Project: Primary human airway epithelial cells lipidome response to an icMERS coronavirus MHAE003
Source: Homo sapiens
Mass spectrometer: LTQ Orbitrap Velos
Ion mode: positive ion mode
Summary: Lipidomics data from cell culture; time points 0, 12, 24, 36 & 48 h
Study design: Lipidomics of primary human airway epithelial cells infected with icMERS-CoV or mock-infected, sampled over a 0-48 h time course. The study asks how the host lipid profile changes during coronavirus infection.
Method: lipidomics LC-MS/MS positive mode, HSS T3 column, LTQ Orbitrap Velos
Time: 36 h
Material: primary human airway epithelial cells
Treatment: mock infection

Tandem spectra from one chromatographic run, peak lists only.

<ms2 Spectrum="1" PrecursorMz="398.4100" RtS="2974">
<mz>132.1768 151.1301 216.9320 229.2809 276.3374 279.3410 314.2882 320.2945 326.8185 340.7525 345.3622 381.4367 382.0766 389.7284 390.4519</mz>
<relInt>3.9 3.8 4.9 4.1 5.7 4.5 3.1 3.6 12.1 8.6 3.2 100.0 8.9 10.2 6.2</relInt>
</ms2>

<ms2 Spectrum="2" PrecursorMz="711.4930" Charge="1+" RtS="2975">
<mz>569.8271 580.9486 598.6561 599.7145 609.5548 647.6954 648.7500 651.9327 652.7200 653.7366 654.7725 655.6156 665.7388 666.7521 679.6805 692.8524 693.9061 694.6158</mz>
<relInt>4.3 7.6 31.6 10.1 4.4 9.6 10.1 8.2 100.0 7.2 6.7 28.0 9.9 8.7 4.2 18.7 24.6 51.4</relInt>
</ms2>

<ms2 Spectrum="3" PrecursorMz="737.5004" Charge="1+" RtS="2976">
<mz>184.1454 185.0466 364.4508 555.5829 581.5302 597.7540 637.6659 653.6974 661.6450 662.6278 675.8699 679.5629 680.6714 682.7571 693.7281 702.4402 719.9224 720.9042</mz>
<relInt>40.9 7.5 14.5 9.8 7.6 19.3 10.9 12.7 28.8 41.7 11.3 100.0 17.4 12.3 15.6 8.5 21.4 47.3</relInt>
</ms2>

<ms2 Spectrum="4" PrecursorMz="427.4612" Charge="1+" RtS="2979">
<mz>99.1134 129.0935 179.1042 185.1784 203.2104 259.2699 269.2574 270.1138 287.2680 315.3922 367.3474 368.4232 371.4496 395.6783 399.3912</mz>
<relInt>3.8 7.7 3.3 49.8 15.3 3.6 58.2 3.8 12.2 100.0 9.8 3.1 9.5 4.1 4.4</relInt>
</ms2>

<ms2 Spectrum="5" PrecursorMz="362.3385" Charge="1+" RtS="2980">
<mz>101.0098 110.1147 113.1331 133.1552 137.1595 165.0828 193.7989 197.8568 248.3122 249.8091 271.1077 281.2889 285.3425 286.3539 292.3537 345.3844</mz>
<relInt>14.7 13.1 16.3 7.7 20.3 13.1 18.5 6.4 11.4 9.9 7.7 12.1 13.2 7.1 16.4 100.0</relInt>
</ms2>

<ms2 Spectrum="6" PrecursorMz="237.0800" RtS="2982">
<mz>116.9678 134.9783 195.0357 237.0828</mz>
<relInt>52.3 8.0 100.0 13.7</relInt>
</ms2>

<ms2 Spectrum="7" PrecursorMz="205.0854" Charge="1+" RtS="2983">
<mz>83.9597 95.1324 107.1373 149.1852 163.2005 187.2129 188.2202 188.8593 200.2024</mz>
<relInt>3.3 6.4 13.2 100.0 31.4 20.2 18.3 5.1 10.4</relInt>
</ms2>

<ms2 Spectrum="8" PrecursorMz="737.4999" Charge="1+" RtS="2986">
<mz>120.8735 135.8899 155.0101 171.1376 172.1404 184.0730 185.0767 261.7145 298.3682 311.2943 312.2966 340.0089 394.1174 418.8342 455.2861 516.0836 547.7270 636.3817</mz>
<relInt>5.0 4.4 7.0 100.0 9.4 97.3 24.1 5.9 6.0 77.4 22.8 5.1 5.1 5.4 6.4 5.3 5.9 5.8</relInt>
</ms2>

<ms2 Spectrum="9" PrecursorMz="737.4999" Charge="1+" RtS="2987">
<mz>171.1811 184.1107 185.1530 475.6745 550.7413 596.7405 597.7588 605.8063 625.6282 645.9456 677.7517 678.8030 679.7858 681.6904 705.9501 719.0529 719.9277 720.7714</mz>
<relInt>43.2 55.2 21.1 12.4 23.6 33.0 17.3 16.4 14.5 14.6 15.0 47.5 35.8 31.5 15.3 59.1 100.0 30.2</relInt>
</ms2>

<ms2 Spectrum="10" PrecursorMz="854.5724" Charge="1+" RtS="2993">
<mz>558.8076 600.0892 605.6856 629.8345 660.5082 669.8197 682.7416 693.8257 739.8448 742.7858 767.8988 769.8472 778.7128 794.6694 796.8760 822.7959 836.9238 837.8340</mz>
<relInt>11.4 14.2 10.2 12.8 13.6 28.3 10.6 13.7 12.5 16.3 16.3 16.9 13.6 32.9 19.9 12.2 100.0 44.6</relInt>
</ms2>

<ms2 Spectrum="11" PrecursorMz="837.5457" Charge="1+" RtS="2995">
<mz>184.0887 227.2688 435.6642 463.5457 577.8841 639.7388 651.7495 652.7462 696.4912 705.9327 706.8707 707.8521 752.8092 777.8698 778.7012 780.0380 820.0813 820.8651</mz>
<relInt>6.9 10.1 9.3 14.5 13.4 5.8 6.0 22.0 6.2 6.5 11.3 7.1 100.0 6.7 5.8 7.4 31.2 19.3</relInt>
</ms2>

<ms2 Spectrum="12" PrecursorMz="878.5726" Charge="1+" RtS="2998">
<mz>340.0547 517.7993 609.8002 663.6964 697.1458 737.9814 761.9130 766.9727 783.7195 804.9681 819.0382 820.6801 826.0752 834.2870 843.7837 860.0710 861.0278 861.9210</mz>
<relInt>10.6 15.4 22.5 12.2 14.4 11.1 9.9 20.9 10.3 16.1 37.7 22.4 10.0 11.8 20.5 41.3 100.0 16.3</relInt>
</ms2>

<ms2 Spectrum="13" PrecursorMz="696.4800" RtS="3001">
<mz>184.0729 185.0753 281.2462 309.2801 419.2303 480.2404 510.2488 527.2548 528.2578 536.2991 537.3059 583.3169 584.3207 592.3630 593.3707 639.3769 640.3839 648.4259</mz>
<relInt>9.3 5.0 5.4 5.8 6.1 4.4 9.2 26.4 67.0 13.4 5.8 27.6 100.0 19.9 7.0 4.8 47.6 19.5</relInt>
</ms2>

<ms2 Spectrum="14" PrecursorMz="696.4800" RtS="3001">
<mz>583.5665 584.5688 639.6331 640.5984 641.2825 648.6973 679.6360 680.2362</mz>
<relInt>6.6 12.2 35.6 78.8 7.5 6.9 100.0 7.1</relInt>
</ms2>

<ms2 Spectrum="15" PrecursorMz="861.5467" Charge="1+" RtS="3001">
<mz>184.0730 265.2678 283.0186 284.0225 285.0231 467.7784 577.5222 578.5203 579.5256 661.4404</mz>
<relInt>53.1 4.4 100.0 37.7 20.2 3.3 4.8 9.6 24.7 4.5</relInt>
</ms2>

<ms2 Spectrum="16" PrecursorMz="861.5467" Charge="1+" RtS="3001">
<mz>283.0848 284.0760 285.1329 579.8036 599.7426 600.7458 601.7872 605.5894 730.7722 843.7883</mz>
<relInt>18.4 9.2 8.1 8.5 3.5 4.2 31.7 4.4 100.0 8.6</relInt>
</ms2>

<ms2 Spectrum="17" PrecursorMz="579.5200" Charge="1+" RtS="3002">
<mz>123.0943 135.1618 137.1366 149.1309 151.1988 239.3033 240.2953 247.2939 248.3069 265.3232 266.3346 321.3577 322.3741 323.3980 505.5977 523.5361 560.7637 561.6847</mz>
<relInt>10.6 11.4 10.1 9.5 10.5 45.4 42.8 21.4 22.4 100.0 93.8 36.1 50.5 9.0 9.2 8.2 12.5 13.2</relInt>
</ms2>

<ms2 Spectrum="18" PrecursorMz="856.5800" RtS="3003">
<mz>475.4843 476.4688 531.5667 590.6322 601.7407 671.7852 681.8402 697.7328 717.0759 743.9149 744.7731 780.9036 795.8048 796.8931 798.2206 798.8593 838.7893 839.8243</mz>
<relInt>14.8 11.0 100.0 15.6 14.0 34.3 9.4 14.0 13.3 14.6 12.0 11.5 8.9 15.7 9.8 26.7 84.2 17.1</relInt>
</ms2>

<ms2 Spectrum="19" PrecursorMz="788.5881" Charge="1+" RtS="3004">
<mz>184.1149 601.6902 602.7930 603.7072 675.9364 730.7495 770.9115</mz>
<relInt>16.6 10.3 18.1 100.0 3.3 42.5 7.5</relInt>
</ms2>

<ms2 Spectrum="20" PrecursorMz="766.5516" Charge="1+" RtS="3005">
<mz>184.1164 185.0228 372.4234 377.3722 623.5941 625.7527 630.3192 636.6791 679.6984 680.5140 703.9758 706.6685 707.7700 708.8787 731.6785 747.8402 748.7963 749.7188</mz>
<relInt>52.1 13.1 9.1 13.4 15.0 28.4 4.5 6.2 100.0 4.4 4.4 8.5 7.0 13.1 5.2 14.6 30.4 47.3</relInt>
</ms2>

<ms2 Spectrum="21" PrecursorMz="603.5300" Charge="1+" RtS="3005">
<mz>173.2253 205.2421 316.2325 321.3979 341.4023 368.4384 477.5368 491.5629 529.7431 543.6193 545.7064 547.4997 557.6045 566.8442 567.7516 584.8846 585.7255 586.6880</mz>
<relInt>9.9 26.2 27.3 11.7 18.1 17.3 9.1 10.7 10.3 9.3 13.7 62.2 9.8 8.6 20.7 33.6 100.0 45.6</relInt>
</ms2>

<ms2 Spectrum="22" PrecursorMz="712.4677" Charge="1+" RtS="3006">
<mz>571.6730 572.6720 696.5922 697.2909</mz>
<relInt>17.7 32.2 100.0 5.7</relInt>
</ms2>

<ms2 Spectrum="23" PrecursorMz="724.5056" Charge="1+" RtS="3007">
<mz>281.2473 440.2091 495.2631 496.2680 511.2587 512.2634 551.3275 552.3334 567.3237 568.3262 606.3715 608.3949 623.3875 624.3889 634.4108 662.4453 680.4521</mz>
<relInt>8.3 3.1 5.6 13.0 23.3 40.8 5.7 13.7 35.1 100.0 3.8 5.2 17.9 94.4 3.3 3.8 29.3</relInt>
</ms2>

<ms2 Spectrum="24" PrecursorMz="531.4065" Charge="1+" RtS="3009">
<mz>167.1994 185.2258 273.2964 291.3091 345.3725 419.3221 475.4200 512.8397 513.5919</mz>
<relInt>4.3 3.3 39.5 30.2 100.0 8.0 33.6 5.7 50.1</relInt>
</ms2>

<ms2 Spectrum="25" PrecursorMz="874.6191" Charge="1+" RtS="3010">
<mz>195.0579 196.1851 197.0946 522.7290 591.5826 614.7501 688.7689 689.8921 730.7908 758.9417 761.8010 762.7546 792.2692 838.4966 839.6029 842.7963 856.9080 857.9230</mz>
<relInt>37.2 100.0 4.0 5.1 3.2 8.7 3.3 31.8 5.6 4.2 3.2 5.8 3.3 4.9 9.0 5.9 21.0 6.5</relInt>
</ms2>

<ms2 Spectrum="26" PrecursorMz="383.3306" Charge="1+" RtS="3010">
<mz>135.1381 191.2387 327.2333 328.1204 338.6794</mz>
<relInt>3.6 3.6 100.0 6.3 4.0</relInt>
</ms2>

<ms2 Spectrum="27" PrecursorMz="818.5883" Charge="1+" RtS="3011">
<mz>184.0746 557.6940 601.8362 616.8989 633.7787 659.7809 705.9434 706.8429 730.1901 731.7745 742.8632 755.8472 758.9086 759.7208 782.9965 800.2928 800.9049 801.9244</mz>
<relInt>23.9 15.2 60.9 15.6 90.0 13.3 14.0 37.9 14.7 18.1 13.7 23.3 20.7 16.6 17.1 51.0 100.0 55.2</relInt>
</ms2>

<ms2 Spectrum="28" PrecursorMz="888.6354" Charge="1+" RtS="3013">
<mz>195.0503 210.2398 211.2402 212.1225 521.6354 550.7568 629.7595 644.8980 695.7054 705.1373 758.8212 795.9023 829.9038 831.9961 854.6161 857.9393 871.0780 871.9178</mz>
<relInt>26.9 100.0 41.8 4.8 3.4 4.2 10.9 3.5 3.6 3.4 4.4 3.6 5.5 6.9 5.2 10.7 3.8 26.4</relInt>
</ms2>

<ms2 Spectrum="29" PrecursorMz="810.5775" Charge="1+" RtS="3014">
<mz>116.1068 184.0730 185.0763 186.0777 505.3897 625.5145 669.5546</mz>
<relInt>18.1 100.0 10.2 3.7 4.0 7.6 3.1</relInt>
</ms2>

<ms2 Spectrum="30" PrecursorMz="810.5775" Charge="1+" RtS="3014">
<mz>184.1590 622.7329 623.7379 625.7337 649.7345 650.6787 651.7526 652.6862 667.6139 668.7693 669.9089 679.6716 695.6119 764.9426 792.8478 793.8483</mz>
<relInt>8.0 3.3 8.9 100.0 4.5 8.7 18.5 20.4 4.3 6.1 13.8 6.0 10.6 6.6 16.1 7.2</relInt>
</ms2>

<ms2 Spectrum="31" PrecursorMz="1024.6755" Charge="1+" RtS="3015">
<mz>502.8232 520.6555 538.5902 682.8489 844.9030 862.3579 862.9730 1006.2827 1006.9149</mz>
<relInt>4.3 29.8 8.5 8.4 13.2 5.3 8.5 5.7 100.0</relInt>
</ms2>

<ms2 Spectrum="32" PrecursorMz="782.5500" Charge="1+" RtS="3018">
<mz>184.1789 185.2009 186.1156 641.7473 647.6135 695.6533 722.7887 723.8704 724.9069 763.9260 764.8756 765.8574</mz>
<relInt>100.0 16.6 4.5 12.7 17.2 29.9 3.1 4.8 3.3 7.6 12.3 7.4</relInt>
</ms2>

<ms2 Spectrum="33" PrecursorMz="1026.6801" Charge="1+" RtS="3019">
<mz>283.3206 520.7165 521.7144 522.6861 538.8387 540.7988 684.8104 846.8491 864.9388 1008.9911 1010.0173 1021.5145</mz>
<relInt>3.4 23.8 15.1 14.9 3.2 3.3 5.2 7.0 14.5 100.0 5.4 4.1</relInt>
</ms2>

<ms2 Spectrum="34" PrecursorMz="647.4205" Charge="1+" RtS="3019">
<mz>479.2343 535.2966 591.3593 647.4221</mz>
<relInt>9.9 65.4 100.0 66.9</relInt>
</ms2>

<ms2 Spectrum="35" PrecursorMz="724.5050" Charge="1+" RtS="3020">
<mz>439.2020 495.2655 511.2608 551.3286 567.3231 605.3754 607.3912 623.3853 633.4052 661.4369 679.4476</mz>
<relInt>3.5 14.9 44.9 16.1 100.0 3.5 4.4 81.9 5.1 3.9 25.8</relInt>
</ms2>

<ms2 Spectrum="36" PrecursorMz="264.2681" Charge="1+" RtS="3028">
<mz>59.0441 97.0716 110.0333 137.1283 137.9707 155.1958 164.1644 175.1711 178.1072 188.9817 189.9834 192.0903 208.2098</mz>
<relInt>38.0 29.1 17.4 100.0 26.3 31.1 16.3 20.6 9.6 11.8 88.2 54.2 25.9</relInt>
</ms2>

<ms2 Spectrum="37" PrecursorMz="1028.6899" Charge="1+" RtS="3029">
<mz>312.7394 520.7246 521.8514 522.7889 523.7889 524.8005 685.8016 849.0559 867.0122 868.0012 916.8940 944.8197 969.0785 971.1846 993.0861 996.9159 1011.0189 1012.0673</mz>
<relInt>3.9 4.7 9.2 11.8 8.3 4.7 3.9 7.4 9.2 3.8 4.7 3.7 4.8 5.7 3.7 8.3 100.0 7.3</relInt>
</ms2>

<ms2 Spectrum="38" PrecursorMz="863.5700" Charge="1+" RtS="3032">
<mz>520.6470 521.7128 538.7761 539.5715 577.6619 581.5526 603.7760 683.8181 731.7957 732.7841 845.8240 846.8477</mz>
<relInt>12.2 29.2 3.6 5.6 7.2 4.9 16.4 3.2 7.6 21.2 100.0 6.5</relInt>
</ms2>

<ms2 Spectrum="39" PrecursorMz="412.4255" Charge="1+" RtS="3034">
<mz>113.1105 142.9261 149.1720 156.2054 282.8759 293.3492 301.3557 320.3875 330.8194 335.2504 338.4056 340.2883 349.8834 355.3941 368.3441 376.4355</mz>
<relInt>65.0 18.2 53.8 22.5 35.0 30.4 24.9 100.0 69.8 54.9 38.3 78.3 12.1 47.0 64.1 83.8</relInt>
</ms2>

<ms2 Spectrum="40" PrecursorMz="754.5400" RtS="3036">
<mz>184.1297 185.1555 570.6754 571.7273 693.8075 694.6648 695.6694</mz>
<relInt>100.0 3.0 8.2 3.2 5.2 36.4 20.7</relInt>
</ms2>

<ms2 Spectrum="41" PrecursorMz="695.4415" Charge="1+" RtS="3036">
<mz>184.1782 419.3285 475.5048 565.4490 570.6113 583.4819 621.5877 639.5441 647.6146 676.7771 677.6830 678.8339</mz>
<relInt>4.2 4.3 5.7 4.2 5.0 7.1 10.3 74.6 100.0 4.3 18.9 3.9</relInt>
</ms2>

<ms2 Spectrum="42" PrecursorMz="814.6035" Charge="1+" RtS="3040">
<mz>184.1337 184.9262 627.8087 628.8418 629.7753 702.9211 713.0209 738.9347 755.8451 756.8540 778.8538 796.9305</mz>
<relInt>41.6 6.7 10.6 17.9 100.0 3.2 3.1 3.2 5.4 13.5 4.3 16.3</relInt>
</ms2>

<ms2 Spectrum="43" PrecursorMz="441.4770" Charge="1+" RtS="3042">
<mz>135.1743 203.2141 217.2278 231.2628 232.1755 259.3219 269.3352 274.1458 315.3583 371.7176 381.6620 383.4404 384.7126 397.6802 422.7551</mz>
<relInt>3.3 8.9 5.0 100.0 4.0 3.4 11.1 8.1 10.6 4.2 10.5 8.0 3.7 6.6 5.4</relInt>
</ms2>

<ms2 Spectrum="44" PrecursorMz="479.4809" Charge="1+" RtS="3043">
<mz>127.0596 149.1915 151.1452 153.2020 191.2150 377.3594 422.6582 437.6960 447.6759</mz>
<relInt>12.7 9.3 100.0 25.8 23.2 9.5 9.1 9.6 8.9</relInt>
</ms2>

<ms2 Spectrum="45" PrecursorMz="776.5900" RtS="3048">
<mz>184.1177 496.5599 521.7620 577.8014 591.7972 592.7169 593.7354 635.7569 663.7256 715.8849 716.7679 717.7202 718.7377 741.0833 744.7098 758.0110 758.8606 759.8271</mz>
<relInt>100.0 3.4 3.3 8.4 18.0 5.2 11.1 6.7 3.3 4.6 27.1 67.2 45.2 3.2 3.4 8.3 28.7 8.2</relInt>
</ms2>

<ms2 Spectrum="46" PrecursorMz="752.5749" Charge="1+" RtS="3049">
<mz>146.9817 184.0732 547.4720 569.4534 693.4462</mz>
<relInt>15.1 100.0 5.8 14.9 3.5</relInt>
</ms2>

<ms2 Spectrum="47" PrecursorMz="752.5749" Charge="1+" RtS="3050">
<mz>184.1694 569.6349 693.6372 694.2668</mz>
<relInt>32.8 20.8 100.0 5.4</relInt>
</ms2>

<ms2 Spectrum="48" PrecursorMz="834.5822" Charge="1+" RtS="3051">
<mz>184.2016 262.2206 548.6132 563.5353 632.6747 646.6997 647.6825 648.7203 649.7469 674.7109 675.7234 676.7015 692.6996 703.8010 704.7362 720.7498 788.8693 816.9148</mz>
<relInt>18.8 3.6 3.1 21.5 3.8 3.1 46.5 3.2 3.6 14.3 73.7 100.0 22.7 7.7 12.2 4.7 12.3 7.2</relInt>
</ms2>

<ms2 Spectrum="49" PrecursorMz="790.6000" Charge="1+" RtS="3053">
<mz>184.0838 184.7943 577.7444 603.8192 604.8517 605.7419 731.7311 732.8070 771.8680 772.8331 773.8751</mz>
<relInt>100.0 9.7 3.2 4.9 4.6 82.0 8.7 20.2 7.2 20.0 5.9</relInt>
</ms2>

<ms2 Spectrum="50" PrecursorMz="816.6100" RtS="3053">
<mz>184.1011 233.0876 476.8539 550.6034 604.8297 629.8348 631.7825 698.4551 704.7643 730.8268 731.7920 755.7904 756.7758 757.8356 758.8145 784.8289 798.8352 799.8527</mz>
<relInt>33.9 6.8 7.4 6.2 21.4 9.1 63.5 6.4 19.0 7.7 23.9 8.3 11.3 16.5 17.1 14.1 100.0 22.3</relInt>
</ms2>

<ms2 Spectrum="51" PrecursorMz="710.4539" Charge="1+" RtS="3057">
<mz>99.1308 106.9140 120.9656 164.0082 184.0732 185.0769 359.1957 385.1148 469.6610 543.2787 547.4757 569.4545 592.0930 647.4228</mz>
<relInt>3.8 4.9 9.2 11.4 49.2 9.0 4.4 4.0 4.6 4.0 13.6 13.3 4.2 100.0</relInt>
</ms2>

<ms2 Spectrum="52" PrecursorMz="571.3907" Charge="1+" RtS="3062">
<mz>311.3181 371.4451 384.4480 425.6595 445.4747 459.2334 496.7892 507.7281 513.6086 514.5273 515.5178 525.7738 535.7109 552.7160 553.6318 554.5660 562.9995 563.7734</mz>
<relInt>3.9 5.0 3.3 3.3 3.2 6.2 4.1 3.3 10.2 13.0 100.0 4.0 6.8 50.7 88.9 22.9 5.0 3.8</relInt>
</ms2>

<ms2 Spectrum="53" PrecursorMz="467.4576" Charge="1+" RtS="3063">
<mz>183.2323 410.8070 424.6941 448.6705</mz>
<relInt>9.7 4.0 3.3 100.0</relInt>
</ms2>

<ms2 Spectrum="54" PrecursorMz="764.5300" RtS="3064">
<mz>184.1676 577.8066 578.8098 579.7561 580.4912 746.8643</mz>
<relInt>11.1 15.4 21.7 100.0 5.0 6.0</relInt>
</ms2>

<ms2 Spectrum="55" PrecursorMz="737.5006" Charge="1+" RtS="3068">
<mz>184.1393 184.9333 535.5922 552.6791 596.8006 618.7703 624.7306 625.7183 639.6964 647.5765 649.6921 677.6748 679.5704 680.6036 681.6764 704.5593 718.9194 719.8765</mz>
<relInt>64.0 17.5 3.8 28.6 9.1 3.4 5.2 4.1 31.6 5.5 3.8 8.4 100.0 5.6 5.7 4.9 15.2 20.4</relInt>
</ms2>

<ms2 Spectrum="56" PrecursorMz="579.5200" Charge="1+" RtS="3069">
<mz>121.0884 149.1777 151.1555 152.1940 247.2982 323.4031 339.4170 504.6948 505.7920 522.6542 523.5861 560.7227 561.6994 562.7651</mz>
<relInt>18.0 28.6 30.6 16.9 60.8 30.6 15.2 100.0 39.1 31.2 20.9 38.5 62.9 15.1</relInt>
</ms2>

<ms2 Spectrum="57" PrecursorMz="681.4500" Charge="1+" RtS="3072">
<mz>475.2595 494.2527 495.2555 497.2745 549.3080 550.3156 551.3186 553.3372 606.3795 607.3815 625.3640 663.4444</mz>
<relInt>6.2 9.1 11.5 6.1 5.8 36.2 76.4 6.0 19.8 100.0 4.2 45.5</relInt>
</ms2>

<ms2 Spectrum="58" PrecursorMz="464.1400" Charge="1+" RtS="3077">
<mz>149.0446 150.0443 151.0412 167.0548 197.9265 225.0449 241.1108 331.2182 341.0169 342.0174 343.0145 354.8325 359.0285 360.0274 361.0255 411.7719 431.0862 449.7038</mz>
<relInt>20.8 4.5 5.8 6.0 3.4 6.6 3.5 3.4 7.3 7.8 33.5 3.1 12.9 11.1 100.0 3.7 25.7 3.2</relInt>
</ms2>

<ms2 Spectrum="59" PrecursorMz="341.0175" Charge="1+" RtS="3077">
<mz>325.1142 326.1103</mz>
<relInt>100.0 3.2</relInt>
</ms2>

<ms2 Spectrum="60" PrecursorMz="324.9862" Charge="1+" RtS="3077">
<mz>85.9620 119.0695 139.1079 157.1754 161.0860 213.2670 221.2771 241.2590 242.0132 251.2152 251.8553 269.3330 279.3222 280.2138 306.2941 308.3705 310.0485 322.1244</mz>
<relInt>7.5 8.6 4.4 12.8 4.3 7.6 4.5 12.0 6.7 5.9 10.5 100.0 13.4 15.7 7.3 22.9 5.9 8.0</relInt>
</ms2>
